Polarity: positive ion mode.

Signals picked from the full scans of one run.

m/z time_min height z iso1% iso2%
638.590 17.28 8.1e1 - - -
538.488 17.29 8.0e1 1 53 -
616.520 17.29 8.4e1 - - -
652.609 17.29 7.9e1 - - -
592.533 17.30 1.2e2 - - -
660.580 17.30 8.3e1 - - -
650.592 17.31 9.8e1 - - -
621.386 17.32 4.2e2 1 41 12
604.528 17.32 9.9e1 - - -
630.537 17.32 8.5e1 - - -
646.572 17.33 9.6e1 - - -
672.580 17.33 7.9e1 - - -
610.568 17.34 9.9e1 - - -
821.468 17.35 1.7e2 - - -
608.560 17.35 1.2e2 1 56 -
618.545 17.35 9.9e1 - - -
688.601 17.35 8.1e1 - - -
646.564 17.37 9.9e1 - - -
678.614 17.38 8.1e1 - - -
606.543 17.39 1.3e2 - - -
652.596 17.39 7.7e1 - - -
636.580 17.40 1.1e2 - - -
662.603 17.40 9.6e1 - - -
652.609 17.40 8.2e1 - - -
638.599 17.40 8.0e1 - - -
622.387 17.41 1.3e2 - - -
620.549 17.41 1.1e2 - - -
688.590 17.41 8.4e1 - - -
596.567 17.42 9.1e1 1 41 52
648.582 17.43 9.8e1 - - -
582.545 17.43 9.6e1 - - -
634.574 17.45 1.2e2 - - -
822.480 17.45 9.9e1 - - -
676.603 17.45 8.1e1 - - -
620.558 17.46 1.2e2 1 59 -
646.570 17.46 1.0e2 1 65 -
638.580 17.49 8.8e1 - - -
604.532 17.50 9.6e1 - - -
690.610 17.50 8.0e1 - - -
594.539 17.51 1.1e2 1 60 -
606.538 17.51 1.1e2 - - -
632.556 17.51 9.8e1 - - -
662.593 17.51 8.9e1 - - -
538.496 17.51 7.6e1 - - -
650.587 17.53 1.0e2 - - -
620.558 17.54 1.2e2 - - -
576.509 17.54 8.9e1 - - -
660.571 17.54 8.6e1 - - -
646.573 17.54 8.5e1 - - -
616.518 17.54 7.6e1 - - -
610.570 17.55 1.0e2 - - -
606.545 17.56 1.1e2 - - -
664.605 17.57 8.3e1 - - -
646.561 17.57 8.3e1 - - -
144.982 17.61 3.0e2 1 7 56
103.960 17.61 1.0e2 - - -
592.536 17.61 8.4e1 - - -
650.594 17.63 8.8e1 - - -
265.951 17.64 1.2e2 - - -
636.586 17.64 8.6e1 - - -
158.964 17.67 1.8e2 - - -
362.908 17.67 1.8e2 - - -
634.826 17.67 1.6e2 - - -
1042.702 17.67 8.2e1 - - -
604.516 17.67 8.1e1 - - -
624.574 17.67 8.0e1 - - -
430.887 17.68 2.8e2 - - -
770.779 17.68 1.7e2 1 16 -
498.864 17.68 1.6e2 - - -
838.764 17.68 1.3e2 - - -
566.847 17.69 1.7e2 - - -
906.747 17.69 1.2e2 - - -
702.806 17.70 1.7e2 - - -
770.787 17.70 1.6e2 1 16 -
974.715 17.70 9.1e1 - - -
608.550 17.70 8.8e1 - - -
226.945 17.71 3.5e2 - - -
620.551 17.72 1.1e2 - - -
632.546 17.73 8.6e1 - - -
676.604 17.74 8.2e1 - - -
582.546 17.74 8.1e1 - - -
674.592 17.74 7.8e1 - - -
650.596 17.75 9.7e1 - - -
265.954 17.76 1.2e2 - - -
634.573 17.76 1.0e2 - - -
578.519 17.76 9.6e1 - - -
618.536 17.76 9.5e1 - - -
592.527 17.76 8.8e1 - - -
678.603 17.76 8.5e1 - - -
652.595 17.76 7.9e1 - - -
644.547 17.76 7.7e1 - - -
606.547 17.77 9.4e1 - - -
660.584 17.77 8.1e1 - - -
594.551 17.78 1.1e2 1 52 72
648.587 17.78 9.0e1 - - -
618.544 17.78 9.6e1 - - -
610.570 17.78 8.4e1 - - -
552.498 17.78 7.7e1 - - -
646.570 17.79 8.1e1 - - -
490.782 17.81 4.8e2 - - -
453.753 17.81 2.6e2 - - -
486.788 17.81 1.4e2 - - -
149.954 17.82 2.5e2 - - -
151.953 17.82 1.3e2 - - -
300.872 17.82 8.8e1 - - -
102.036 17.82 8.3e1 - - -
112.521 17.82 8.2e1 - - -
243.877 17.83 2.2e2 - - -
115.968 17.83 1.3e2 - - -
182.963 17.83 2.4e2 - - -
223.982 17.83 1.4e2 - - -
239.883 17.83 8.6e1 - - -
282.897 17.84 1.3e2 - - -
213.882 17.87 9.9e1 - - -
254.905 17.87 9.1e1 - - -
241.875 17.88 5.2e2 - - -
282.902 17.88 1.3e2 - - -
242.875 17.88 1.2e2 - - -
313.797 17.88 1.1e2 1 35 -
341.791 17.88 8.9e1 - - -
258.876 17.89 1.9e2 1 29 -
172.956 17.89 7.8e1 - - -
110.021 17.92 1.9e2 - - -
128.954 17.93 1.9e2 - - -
182.977 17.93 1.7e2 1 12 -
111.981 17.94 1.1e2 - - -
158.959 17.94 4.8e2 - - -
130.968 17.98 2.7e2 - - -
154.989 17.99 1.7e2 - - -
234.941 18.02 8.3e1 - - -
193.917 18.04 7.7e1 - - -
113.964 18.06 6.0e2 1 12 -
246.853 18.06 7.7e1 - - -
128.953 18.11 9.7e1 - - -
186.955 18.11 8.1e1 - - -
111.977 18.12 9.2e1 - - -
182.979 18.16 9.7e1 - - -
141.957 18.21 5.9e2 1 12 9
246.856 18.21 1.3e2 - - -
